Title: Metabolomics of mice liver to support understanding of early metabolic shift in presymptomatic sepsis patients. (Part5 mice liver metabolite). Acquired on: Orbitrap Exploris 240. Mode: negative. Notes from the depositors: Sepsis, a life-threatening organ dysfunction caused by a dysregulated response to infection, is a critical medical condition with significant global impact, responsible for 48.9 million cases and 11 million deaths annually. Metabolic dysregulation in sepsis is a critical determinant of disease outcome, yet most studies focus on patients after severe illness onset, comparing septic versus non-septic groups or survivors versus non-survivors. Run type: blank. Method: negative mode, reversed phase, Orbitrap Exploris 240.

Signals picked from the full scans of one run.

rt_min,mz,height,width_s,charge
9.36,183.856,1.0e5,7,-
9.36,171.947,3.8e4,7,-
9.36,84.991,3.7e4,9,-
9.36,201.867,3.4e4,5,-
9.36,557.814,3.1e4,8,-
9.36,527.808,2.5e4,5,-
9.36,493.819,2.4e4,7,-
9.37,184.890,3.2e4,14,-
9.37,225.890,3.1e4,12,-
9.37,305.870,3.1e4,30,-
9.37,455.786,3.0e4,7,-
9.37,321.872,2.8e4,7,-
9.38,340.203,3.1e4,6,-
9.38,611.717,2.9e4,9,-
9.39,484.163,6.3e4,10,-
9.39,159.887,4.3e4,10,-
9.39,266.896,4.1e4,55,-
9.39,294.880,4.1e4,56,-
9.39,149.004,4.1e4,5,-
9.39,860.678,2.6e4,5,-
9.39,414.851,2.5e4,6,-
9.40,361.167,6.8e4,3,-
9.40,181.908,3.5e4,6,-
9.40,466.796,3.5e4,14,-
9.40,214.926,3.4e4,11,-
9.40,204.897,3.1e4,18,-
9.40,187.873,2.9e4,14,-
9.40,552.821,2.8e4,3,-
9.41,517.779,3.6e4,26,-
9.41,159.009,2.4e4,9,-
9.42,539.102,1.0e5,6,-
9.42,482.166,8.0e4,11,-
9.42,607.090,8.0e4,5,-
9.42,189.858,6.5e4,32,-
9.42,212.921,5.1e4,26,-
9.42,306.859,4.8e4,8,-
9.42,355.849,4.0e4,9,-
9.42,349.867,4.0e4,7,-
9.42,251.915,3.8e4,28,-
9.42,463.890,3.6e4,10,-
9.42,166.994,3.2e4,10,-
9.42,89.941,3.1e4,10,-
9.42,756.740,2.9e4,7,-
9.42,654.805,2.4e4,3,-
9.43,410.162,7.2e4,8,-
9.43,199.887,5.4e4,68,-
9.43,204.018,5.3e4,71,-
9.43,236.920,4.1e4,28,-
9.43,231.871,4.0e4,49,-
9.43,188.888,3.9e4,22,-
9.43,238.858,3.8e4,40,-
9.43,455.142,3.6e4,3,-
9.43,502.224,3.6e4,6,-
9.43,203.074,3.4e4,22,-
9.43,234.932,2.6e4,7,-
9.44,102.934,7.8e4,7,-
9.44,492.195,6.9e4,11,-
9.44,675.078,6.7e4,7,-
9.44,529.147,5.4e4,6,-
9.44,690.750,3.7e4,6,-
9.44,302.874,3.7e4,20,-
9.44,290.890,3.6e4,6,-
9.44,292.883,3.6e4,6,-
9.44,384.874,3.5e4,12,-
9.44,454.134,3.1e4,9,-
9.44,236.879,3.0e4,7,-
9.44,394.818,3.0e4,6,-
9.44,328.891,2.8e4,14,-
9.44,481.793,2.7e4,12,-
9.45,505.173,3.4e4,7,-
9.46,219.845,5.1e4,64,-
9.46,155.897,4.3e4,70,-
9.46,84.991,3.5e4,22,-
9.46,464.163,3.3e4,6,-
9.46,131.944,3.0e4,7,-
9.48,451.808,4.1e4,29,-
9.48,793.690,3.2e4,19,-
9.48,324.908,2.6e4,3,-
9.48,134.915,2.4e4,7,-
9.49,178.960,4.0e4,16,-
9.49,507.876,3.7e4,47,-
9.49,218.868,3.6e4,18,-
9.49,248.922,3.2e4,31,-
9.49,271.874,3.1e4,12,-
9.49,134.988,2.5e4,5,-
9.50,102.934,7.9e4,9,-
9.50,346.864,4.6e4,109,-
9.50,223.951,4.6e4,15,-
9.50,790.695,3.8e4,24,-
9.50,181.907,3.6e4,13,-
9.50,673.742,3.4e4,25,-
9.50,778.710,3.2e4,5,-
9.50,179.903,3.2e4,9,-
9.50,398.887,3.2e4,11,-
9.50,672.780,2.9e4,5,-
9.50,152.978,2.9e4,5,-
9.50,130.939,2.7e4,3,-
9.50,193.997,2.7e4,7,-
9.50,174.961,2.5e4,11,-
9.51,141.936,3.7e4,11,-
9.51,678.798,3.4e4,5,-
9.51,579.811,3.4e4,22,-
9.51,591.762,3.1e4,5,-
9.52,173.876,4.1e4,28,-
9.52,195.904,3.2e4,5,-
9.52,522.776,3.0e4,27,-
9.52,344.864,2.9e4,4,-
9.52,657.717,2.8e4,5,-
9.53,476.830,5.8e4,20,-
9.53,256.921,3.7e4,24,-
9.53,262.858,2.8e4,6,-
9.54,544.818,3.9e4,24,-
9.54,195.855,3.2e4,7,-
9.54,342.825,3.1e4,8,-
9.54,426.104,3.0e4,12,-
9.54,135.895,2.5e4,7,-
9.55,500.784,5.5e4,9,-
9.55,666.060,5.5e4,6,-
9.55,350.858,4.5e4,5,-
9.55,660.709,3.4e4,9,-
9.55,418.846,3.1e4,15,-
9.55,147.942,3.1e4,12,-
9.55,147.935,2.9e4,13,-
9.56,372.900,3.2e4,10,-
9.56,527.807,3.0e4,5,-
9.57,661.384,8.9e4,4,-
9.57,327.831,4.5e4,74,-
9.57,525.771,3.4e4,11,-
9.57,624.707,3.3e4,22,-
9.57,208.977,3.1e4,6,-
9.57,114.949,2.9e4,16,-
9.57,325.197,2.8e4,5,-
9.57,388.890,2.7e4,14,-
9.57,482.810,2.4e4,12,-
9.57,235.827,2.3e4,4,-
9.58,349.903,4.6e4,143,-
9.58,261.881,3.8e4,9,-
9.58,176.949,3.4e4,15,-
9.58,343.893,2.9e4,10,-
9.58,667.062,2.2e4,5,-
9.60,414.851,3.8e4,14,-
9.60,117.000,3.6e4,23,-
9.60,305.870,3.4e4,28,-
9.60,306.908,3.3e4,23,-
9.60,529.146,3.3e4,3,-
9.60,300.953,2.7e4,3,-
9.61,165.844,5.4e4,119,-
9.61,705.410,4.6e4,4,-
9.61,407.879,3.5e4,12,-
9.61,355.850,3.1e4,10,-
9.61,209.929,2.9e4,4,-
9.61,319.889,2.7e4,7,-
9.61,330.827,2.4e4,5,-
9.61,557.871,2.4e4,4,-
9.62,206.855,5.8e4,70,-
9.62,157.863,3.4e4,21,-
9.62,170.833,2.8e4,5,-
9.62,608.735,2.7e4,5,-
9.62,602.765,2.6e4,19,-
9.62,347.841,2.6e4,8,-
9.62,276.896,2.6e4,5,-
9.63,749.437,3.6e4,3,-
9.63,214.926,3.1e4,9,-
9.64,462.878,7.8e4,15,-
9.64,669.749,3.3e4,11,-
9.64,369.877,2.7e4,7,-
9.64,141.868,2.5e4,7,-
9.65,308.864,4.3e4,49,-
9.65,209.919,4.3e4,14,-
9.65,452.923,3.6e4,23,-
9.65,186.853,2.5e4,9,-
9.65,159.887,2.4e4,4,-
9.65,130.940,2.2e4,7,-
9.66,672.780,3.8e4,10,-
9.66,594.838,3.4e4,15,-
9.66,404.955,3.3e4,4,-
9.66,204.974,2.8e4,5,-
9.66,520.911,2.6e4,8,-
9.67,288.936,3.5e4,11,-
9.67,654.806,3.3e4,18,-
9.68,174.926,5.4e4,12,-
9.68,309.857,4.8e4,151,-
9.68,365.884,3.9e4,26,-
9.68,102.957,2.8e4,14,-
9.69,219.951,8.5e4,5,-
9.69,162.934,3.2e4,3,-
9.70,325.907,4.1e4,26,-
9.72,738.767,4.5e4,17,-
9.72,202.929,3.0e4,5,-
9.73,624.753,3.7e4,19,-
9.73,149.004,3.6e4,35,-
9.73,530.791,3.3e4,11,-
9.73,191.937,2.4e4,4,-
9.74,641.777,3.4e4,11,-
9.74,246.908,3.2e4,7,-
9.74,778.711,3.0e4,18,-
9.74,342.824,2.9e4,6,-
9.74,644.849,2.3e4,7,-
9.75,318.798,4.3e4,28,-
9.75,224.909,4.0e4,11,-
9.75,318.872,3.9e4,10,-
9.75,394.818,3.4e4,16,-
9.75,306.859,2.5e4,8,-
9.76,754.740,5.3e4,139,-
9.76,455.787,3.3e4,15,-
9.76,553.877,2.7e4,7,-
9.76,343.893,2.5e4,5,-
9.78,576.862,5.6e4,69,-
9.78,426.829,3.5e4,34,-
9.78,187.889,3.4e4,15,-
9.78,176.949,3.2e4,7,-
9.78,407.879,3.1e4,8,-
9.78,117.000,2.9e4,4,-
9.78,218.952,2.7e4,11,-
9.78,114.949,2.5e4,7,-
9.79,756.740,3.3e4,12,-
9.79,328.891,3.0e4,4,-
9.79,517.780,2.8e4,13,-
9.79,535.807,2.8e4,7,-
9.79,159.887,2.3e4,5,-
9.80,349.867,4.6e4,26,-
9.80,289.895,3.9e4,37,-
9.80,203.074,3.6e4,5,-
9.80,276.896,3.2e4,7,-
9.80,100.936,3.1e4,11,-
9.80,187.873,3.0e4,11,-
9.80,494.816,2.5e4,9,-
9.81,462.878,8.0e4,9,-
9.81,147.942,3.0e4,12,-
9.81,348.839,2.8e4,9,-
9.81,209.929,2.4e4,9,-
9.83,134.047,2.8e4,14,-
9.83,146.943,2.4e4,5,-
9.84,539.826,3.5e4,14,-
9.84,182.902,3.2e4,5,-
9.84,606.789,2.6e4,8,-
9.84,525.772,2.4e4,7,-
9.85,557.814,2.8e4,12,-
9.85,398.887,2.6e4,6,-
9.85,126.905,2.5e4,8,-
9.86,174.926,5.9e4,10,-
9.86,197.924,3.7e4,5,-
9.86,222.841,3.5e4,6,-
9.86,284.878,3.4e4,9,-
9.86,191.946,2.9e4,16,-
9.86,221.842,2.9e4,16,-
9.86,300.953,2.9e4,8,-
9.87,294.880,4.2e4,11,-
9.87,417.849,3.9e4,22,-
9.87,793.690,3.6e4,13,-
9.87,437.814,3.1e4,10,-
9.87,468.816,3.1e4,7,-
9.87,432.182,2.8e4,7,-
9.87,267.934,2.2e4,3,-
9.88,102.934,7.7e4,20,-
9.88,597.789,5.9e4,20,-
9.88,350.858,4.6e4,20,-
9.88,250.884,3.7e4,24,-
9.88,583.811,3.7e4,9,-
9.88,557.871,3.3e4,20,-
9.88,321.872,2.7e4,22,-
9.89,172.894,3.9e4,11,-
9.89,184.890,3.7e4,24,-
9.89,173.876,3.5e4,17,-
9.89,518.831,3.1e4,17,-
9.89,679.705,2.8e4,9,-
9.89,333.865,2.4e4,3,-
9.90,248.922,4.1e4,9,-
9.90,463.890,4.0e4,5,-
9.90,204.974,3.5e4,10,-
9.90,343.893,3.2e4,5,-
9.91,216.870,4.5e4,28,-
9.91,367.877,4.0e4,11,-
9.91,672.780,3.4e4,10,-
9.91,256.920,2.8e4,5,-
9.92,312.836,3.9e4,18,-
9.92,522.776,2.6e4,13,-
9.92,507.835,2.6e4,5,-
9.93,362.941,5.3e4,61,-
9.93,372.901,3.8e4,12,-
9.93,318.798,3.3e4,5,-
9.93,327.906,3.2e4,7,-
9.93,611.717,3.0e4,4,-
9.93,328.891,2.9e4,6,-
9.93,454.134,2.7e4,13,-
9.93,105.017,2.5e4,6,-
9.95,175.962,6.7e4,15,-
9.95,228.897,4.9e4,22,-
9.95,464.803,3.7e4,62,-
9.95,157.863,3.6e4,11,-
9.95,147.935,3.5e4,14,-
9.95,218.952,3.2e4,5,-
9.95,624.804,3.1e4,6,-
9.95,100.953,2.8e4,15,-
9.95,237.959,2.4e4,5,-
9.96,524.775,5.3e4,65,-
9.96,256.868,3.5e4,68,-
9.96,421.841,2.4e4,5,-
9.97,212.921,5.2e4,21,-
9.97,579.812,3.4e4,12,-
9.97,202.929,3.1e4,7,-
9.97,227.887,2.9e4,3,-
9.97,167.924,2.8e4,9,-
9.98,178.961,4.7e4,12,-
9.98,496.790,4.6e4,60,-
9.98,162.934,4.4e4,26,-
9.98,89.941,4.2e4,36,-
9.98,455.787,4.0e4,7,-
9.98,561.866,4.0e4,5,-
9.98,463.890,3.9e4,8,-
9.98,181.908,3.9e4,20,-
9.98,398.887,3.8e4,24,-
9.98,174.951,3.3e4,15,-
9.98,426.103,3.2e4,11,-
9.98,262.858,3.1e4,5,-
9.98,190.924,3.1e4,32,-
9.98,84.991,2.8e4,12,-
9.99,619.016,5.9e4,3,-
9.99,165.894,4.1e4,32,-
9.99,290.890,3.3e4,36,-
9.99,385.163,3.2e4,7,-
9.99,408.191,3.1e4,3,-
9.99,678.797,2.6e4,6,-
10.00,485.130,5.1e4,8,-
10.00,182.902,4.4e4,59,-
10.00,553.118,4.2e4,8,-
10.00,424.178,4.0e4,9,-
10.00,117.000,2.8e4,9,-
10.00,432.182,2.7e4,7,-
10.00,210.916,2.7e4,8,-
10.00,585.819,2.5e4,5,-
10.01,171.947,5.0e4,9,-
10.01,223.951,4.2e4,40,-
10.01,271.874,3.9e4,45,-
10.01,624.754,3.7e4,27,-
10.01,488.779,3.4e4,4,-
10.01,261.881,3.0e4,5,-
10.01,114.949,2.8e4,11,-
10.01,156.895,2.7e4,9,-
10.02,475.175,5.6e4,7,-
10.02,284.878,2.2e4,4,-
10.03,370.041,7.1e4,3,-
10.03,366.090,4.4e4,3,-
10.03,464.164,4.2e4,40,-
10.03,299.096,3.9e4,3,-
10.03,248.922,2.9e4,16,-
10.03,246.908,2.9e4,10,-
10.03,335.881,2.9e4,7,-
10.05,390.098,7.0e4,3,-
10.05,263.866,5.1e4,91,-
10.05,544.819,3.7e4,13,-
10.05,556.719,3.4e4,21,-
10.05,147.942,3.1e4,7,-
10.05,348.839,2.5e4,7,-
10.06,380.069,6.5e4,3,-
10.06,318.070,5.0e4,3,-
10.06,376.119,4.0e4,3,-
10.06,488.808,2.4e4,3,-
10.07,160.893,3.5e4,9,-
10.07,324.908,3.2e4,35,-
10.07,75.009,2.8e4,3,-
10.07,344.864,2.7e4,8,-
10.07,539.825,2.6e4,7,-
10.08,622.707,5.3e4,120,-
10.08,325.907,4.5e4,36,-
10.08,141.936,3.7e4,42,-
10.08,538.802,3.0e4,5,-
10.08,314.848,2.8e4,7,-
10.08,468.816,2.6e4,5,-
10.08,203.074,2.6e4,6,-
10.09,187.098,3.3e4,17,-
10.09,474.781,3.1e4,34,-
10.09,218.868,3.0e4,15,-
10.09,665.777,2.7e4,6,-
10.10,519.778,4.1e4,15,-
10.10,187.889,3.4e4,8,-
10.10,292.883,3.3e4,42,-
10.10,602.765,2.7e4,11,-
10.11,384.874,4.2e4,21,-
10.11,342.825,4.0e4,30,-
10.11,404.955,3.6e4,9,-
10.11,372.901,3.5e4,12,-
10.12,619.766,6.5e4,25,-
10.12,136.906,3.6e4,83,-
10.12,214.926,3.1e4,5,-
10.13,515.823,9.7e4,6,-
10.13,235.827,7.8e4,11,-
10.13,561.865,6.9e4,9,-
10.13,262.858,6.2e4,4,-
10.13,527.808,5.8e4,15,-
10.13,357.922,4.1e4,69,-
10.13,482.811,3.9e4,11,-
10.13,583.810,3.8e4,4,-
10.13,230.905,3.5e4,5,-
10.13,186.114,3.3e4,6,-
10.13,100.953,3.3e4,5,-
10.13,191.937,2.9e4,9,-
10.13,135.895,2.9e4,9,-
10.13,229.862,2.9e4,4,-
10.14,251.915,3.9e4,28,-
